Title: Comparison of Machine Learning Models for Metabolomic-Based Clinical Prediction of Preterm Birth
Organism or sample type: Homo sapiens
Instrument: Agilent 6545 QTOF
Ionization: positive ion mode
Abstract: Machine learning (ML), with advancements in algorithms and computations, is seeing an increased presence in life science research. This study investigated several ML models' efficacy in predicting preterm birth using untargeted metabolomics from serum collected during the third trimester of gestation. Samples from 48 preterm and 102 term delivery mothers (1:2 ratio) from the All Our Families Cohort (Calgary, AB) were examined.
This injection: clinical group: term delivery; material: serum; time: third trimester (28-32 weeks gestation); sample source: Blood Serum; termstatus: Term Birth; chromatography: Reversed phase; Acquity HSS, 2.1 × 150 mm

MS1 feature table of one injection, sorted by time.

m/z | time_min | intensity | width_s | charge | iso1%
157.083 | 0.73 | 1.4e3 | 28 | - | -
149.953 | 0.74 | 8.0e2 | 3 | - | -
91.014 | 0.75 | 4.0e3 | 3 | 1 | 13
73.532 | 0.75 | 2.4e3 | 4 | - | -
66.018 | 0.75 | 1.5e3 | 3 | - | -
126.999 | 0.75 | 1.5e3 | 3 | - | -
68.982 | 0.75 | 1.2e3 | 4 | - | -
146.081 | 0.76 | 9.2e2 | 2 | - | -
130.086 | 0.76 | 6.0e3 | 2 | - | -
133.097 | 0.76 | 4.4e3 | 2 | - | -
116.070 | 0.76 | 3.3e3 | 2 | - | -
309.164 | 0.76 | 1.5e3 | 2 | - | -
146.164 | 0.76 | 1.2e3 | 5 | - | -
224.126 | 0.76 | 7.9e2 | 3 | - | -
156.077 | 0.77 | 1.6e3 | 5 | - | -
310.186 | 0.77 | 1.4e3 | 3 | - | -
272.943 | 0.78 | 1.7e3 | 3 | - | -
204.956 | 0.78 | 1.2e3 | 2 | - | -
220.933 | 0.78 | 8.4e2 | 3 | - | -
169.095 | 0.79 | 2.7e3 | 4 | - | -
288.921 | 0.79 | 8.8e2 | 3 | - | -
212.040 | 0.79 | 1.1e3 | 5 | - | -
189.160 | 0.80 | 3.6e3 | 4 | 1 | 11
531.012 | 0.80 | 8.4e2 | 4 | - | -
327.050 | 0.81 | 4.0e3 | 3 | 1 | 9
177.060 | 0.81 | 2.3e3 | 4 | - | -
259.063 | 0.81 | 1.4e3 | 3 | - | -
427.150 | 0.81 | 8.2e2 | 2 | - | -
155.079 | 0.81 | 8.1e2 | 4 | - | -
242.924 | 0.82 | 5.8e3 | 3 | - | -
906.823 | 0.82 | 4.9e3 | 2 | 1 | 9
974.810 | 0.82 | 3.0e3 | 2 | 1 | 12
668.868 | 0.82 | 1.7e3 | 3 | - | -
736.855 | 0.82 | 1.5e3 | 3 | - | -
804.841 | 0.82 | 1.3e3 | 2 | - | -
446.886 | 0.82 | 1.3e3 | 3 | - | -
600.879 | 0.82 | 9.5e2 | 2 | - | -
872.829 | 0.82 | 9.2e2 | 2 | - | -
313.034 | 0.82 | 8.1e2 | 4 | - | -
378.898 | 0.82 | 1.2e3 | 3 | - | -
310.911 | 0.82 | 8.4e2 | 3 | - | -
448.177 | 0.83 | 3.2e3 | 1 | - | -
454.202 | 0.83 | 1.1e3 | 1 | - | -
416.065 | 0.84 | 6.1e3 | 3 | 1 | 10
221.018 | 0.84 | 3.5e3 | 4 | - | -
624.845 | 0.84 | 2.6e3 | 1 | - | -
420.883 | 0.84 | 5.6e3 | 1 | - | -
352.896 | 0.84 | 4.5e3 | 2 | - | -
605.180 | 0.84 | 3.5e3 | 2 | 1 | 12
488.870 | 0.84 | 3.3e3 | 1 | - | -
556.857 | 0.84 | 2.8e3 | 1 | - | -
422.881 | 0.84 | 1.4e3 | 1 | - | -
354.893 | 0.84 | 1.2e3 | 2 | - | -
490.868 | 0.84 | 9.0e2 | 1 | - | -
552.039 | 0.84 | 8.9e2 | 3 | - | -
410.854 | 0.85 | 2.3e3 | 2 | - | -
284.909 | 0.85 | 1.7e3 | 2 | - | -
191.040 | 0.85 | 1.5e3 | 6 | - | -
412.852 | 0.85 | 1.4e3 | 1 | - | -
546.828 | 0.85 | 1.4e3 | 1 | - | -
342.867 | 0.85 | 1.3e3 | 2 | - | -
478.841 | 0.85 | 1.2e3 | 1 | - | -
232.896 | 0.85 | 1.2e3 | 2 | - | -
484.052 | 0.85 | 2.6e3 | 3 | - | -
274.880 | 0.86 | 1.1e3 | 3 | - | -
402.823 | 0.86 | 9.7e2 | 3 | - | -
364.052 | 0.86 | 9.1e2 | 3 | - | -
400.826 | 0.86 | 8.7e2 | 3 | - | -
206.893 | 0.87 | 3.0e3 | 4 | - | -
332.838 | 0.87 | 7.7e2 | 3 | - | -
208.891 | 0.87 | 1.6e3 | 4 | - | -
264.852 | 0.89 | 1.1e3 | 3 | - | -
392.794 | 0.89 | 7.8e2 | 3 | - | -
266.849 | 0.89 | 9.3e2 | 3 | - | -
98.058 | 0.90 | 1.4e3 | 2 | - | -
152.022 | 0.90 | 1.2e3 | 3 | - | -
60.080 | 0.90 | 1.2e3 | 4 | - | -
383.115 | 0.91 | 1.9e3 | 8 | - | -
219.026 | 0.91 | 1.5e3 | 6 | - | -
96.922 | 0.91 | 1.3e3 | 6 | - | -
488.652 | 0.91 | 8.3e2 | 4 | - | -
254.823 | 0.91 | 4.0e3 | 4 | - | -
193.155 | 0.91 | 1.7e3 | 2 | - | -
82.945 | 0.91 | 1.6e3 | 7 | - | -
316.775 | 0.91 | 1.3e3 | 4 | - | -
312.781 | 0.91 | 1.2e3 | 4 | - | -
106.086 | 0.91 | 1.2e3 | 7 | - | -
490.650 | 0.91 | 1.1e3 | 3 | - | -
198.862 | 0.92 | 2.7e3 | 4 | - | -
129.102 | 0.92 | 2.1e3 | 8 | - | -
372.736 | 0.92 | 2.0e3 | 4 | - | -
430.695 | 0.92 | 1.6e3 | 3 | - | -
374.733 | 0.92 | 1.4e3 | 4 | - | -
432.692 | 0.92 | 1.4e3 | 4 | - | -
370.739 | 0.92 | 9.9e2 | 3 | - | -
156.042 | 0.92 | 9.3e2 | 10 | - | -
80.947 | 0.92 | 5.4e3 | 8 | - | -
256.820 | 0.92 | 5.1e3 | 4 | - | -
258.817 | 0.92 | 2.3e3 | 4 | - | -
314.778 | 0.92 | 2.0e3 | 4 | - | -
154.058 | 0.92 | 9.9e2 | 7 | - | -
147.119 | 0.92 | 8.9e2 | 10 | - | -
160.035 | 0.92 | 8.3e2 | 9 | - | -
434.688 | 0.92 | 8.1e2 | 4 | - | -
196.864 | 0.93 | 2.8e3 | 4 | - | -
200.858 | 0.93 | 8.0e2 | 5 | - | -
219.169 | 0.94 | 9.2e2 | 5 | - | -
378.924 | 0.95 | 8.7e2 | 7 | - | -
143.117 | 0.96 | 1.7e3 | 3 | - | -
162.050 | 0.96 | 1.6e3 | 5 | - | -
193.159 | 0.96 | 1.2e3 | 4 | - | -
261.011 | 0.96 | 1.0e3 | 7 | - | -
102.127 | 0.96 | 8.8e2 | 5 | - | -
174.159 | 0.96 | 8.8e2 | 4 | - | -
169.058 | 0.96 | 1.9e3 | 8 | - | -
123.091 | 0.96 | 1.6e3 | 6 | - | -
270.957 | 0.96 | 1.4e3 | 4 | - | -
276.216 | 0.96 | 1.2e3 | 5 | - | -
396.007 | 0.96 | 1.0e3 | 7 | - | -
214.141 | 0.96 | 8.7e2 | 5 | - | -
215.175 | 0.96 | 7.9e2 | 4 | - | -
158.117 | 0.97 | 3.0e3 | 7 | 1 | 10
154.084 | 0.97 | 2.8e3 | 8 | - | -
175.118 | 0.97 | 1.9e3 | 12 | - | -
184.107 | 0.97 | 1.6e3 | 7 | - | -
302.123 | 0.97 | 1.5e3 | 6 | - | -
180.101 | 0.97 | 1.4e3 | 7 | - | -
176.127 | 0.97 | 1.2e3 | 8 | - | -
318.968 | 0.97 | 9.7e2 | 7 | - | -
172.133 | 0.97 | 8.4e2 | 6 | - | -
174.151 | 0.97 | 8.3e2 | 6 | - | -
346.120 | 0.97 | 8.2e2 | 7 | - | -
158.153 | 0.97 | 2.0e3 | 7 | - | -
291.067 | 0.97 | 9.9e2 | 11 | - | -
102.091 | 0.97 | 9.6e2 | 8 | - | -
262.065 | 0.97 | 8.9e2 | 6 | - | -
338.049 | 0.98 | 5.4e3 | 9 | 1 | 9
208.094 | 0.98 | 1.4e3 | 8 | - | -
227.125 | 0.98 | 5.2e3 | 8 | - | -
215.139 | 0.98 | 1.8e3 | 7 | - | -
238.118 | 0.98 | 8.9e2 | 6 | - | -
241.154 | 0.99 | 3.2e3 | 7 | - | -
147.076 | 1.00 | 3.2e3 | 15 | - | -
230.157 | 1.00 | 2.3e3 | 6 | - | -
213.123 | 1.00 | 1.9e3 | 7 | - | -
242.100 | 1.00 | 1.9e3 | 7 | - | -
174.013 | 1.00 | 1.5e3 | 5 | - | -
129.065 | 1.00 | 1.0e3 | 10 | - | -
120.065 | 1.01 | 1.6e3 | 12 | - | -
204.123 | 1.01 | 1.4e3 | 7 | - | -
168.076 | 1.01 | 8.5e2 | 21 | - | -
188.128 | 1.01 | 3.7e3 | 8 | - | -
182.081 | 1.01 | 3.2e3 | 8 | 1 | 11
231.083 | 1.01 | 2.2e3 | 10 | - | -
170.079 | 1.01 | 1.3e3 | 10 | - | -
210.111 | 1.01 | 9.5e2 | 7 | - | -
214.106 | 1.01 | 8.6e2 | 8 | - | -
178.107 | 1.01 | 8.4e2 | 10 | - | -
138.053 | 1.02 | 2.3e3 | 13 | - | -
160.097 | 1.02 | 2.1e3 | 10 | - | -
128.070 | 1.02 | 1.2e3 | 9 | - | -
299.196 | 1.02 | 1.2e3 | 8 | - | -
212.089 | 1.02 | 1.1e3 | 8 | - | -
210.073 | 1.02 | 8.7e2 | 9 | - | -
136.075 | 1.02 | 8.7e2 | 6 | - | -
148.096 | 1.02 | 5.1e3 | 10 | - | -
169.035 | 1.02 | 4.1e3 | 8 | - | -
162.076 | 1.02 | 1.2e3 | 8 | - | -
226.117 | 1.02 | 1.2e3 | 6 | - | -
224.089 | 1.02 | 9.7e2 | 8 | - | -
110.071 | 1.02 | 9.0e2 | 10 | - | -
229.118 | 1.03 | 2.8e3 | 8 | 1 | 13
208.069 | 1.03 | 2.8e3 | 8 | - | -
291.104 | 1.03 | 1.3e3 | 8 | - | -
156.063 | 1.03 | 1.1e3 | 8 | - | -
137.048 | 1.03 | 1.0e3 | 13 | - | -
142.047 | 1.03 | 8.2e2 | 9 | - | -
119.089 | 1.03 | 5.6e3 | 11 | - | -
240.083 | 1.03 | 3.6e3 | 8 | 1 | 13
186.112 | 1.03 | 3.4e3 | 8 | - | -
187.058 | 1.03 | 3.3e3 | 12 | - | -
192.086 | 1.03 | 3.3e3 | 12 | - | -
150.058 | 1.03 | 2.8e3 | 9 | - | -
216.097 | 1.03 | 2.1e3 | 9 | - | -
202.107 | 1.03 | 2.0e3 | 7 | - | -
217.068 | 1.03 | 1.9e3 | 10 | - | -
198.074 | 1.03 | 1.9e3 | 8 | - | -
205.067 | 1.03 | 1.8e3 | 13 | - | -
187.108 | 1.03 | 8.2e2 | 8 | - | -
104.070 | 1.03 | 8.0e2 | 11 | - | -
205.048 | 1.03 | 8.0e2 | 8 | - | -
126.055 | 1.04 | 3.6e3 | 10 | - | -
260.113 | 1.04 | 2.1e3 | 9 | - | -
232.118 | 1.04 | 1.7e3 | 9 | - | -
133.079 | 1.04 | 1.5e3 | 10 | - | -
219.083 | 1.04 | 1.4e3 | 8 | - | -
172.097 | 1.04 | 1.3e3 | 9 | - | -
228.084 | 1.04 | 1.0e3 | 10 | - | -
152.069 | 1.04 | 9.7e2 | 8 | - | -
249.036 | 1.04 | 8.8e2 | 11 | - | -
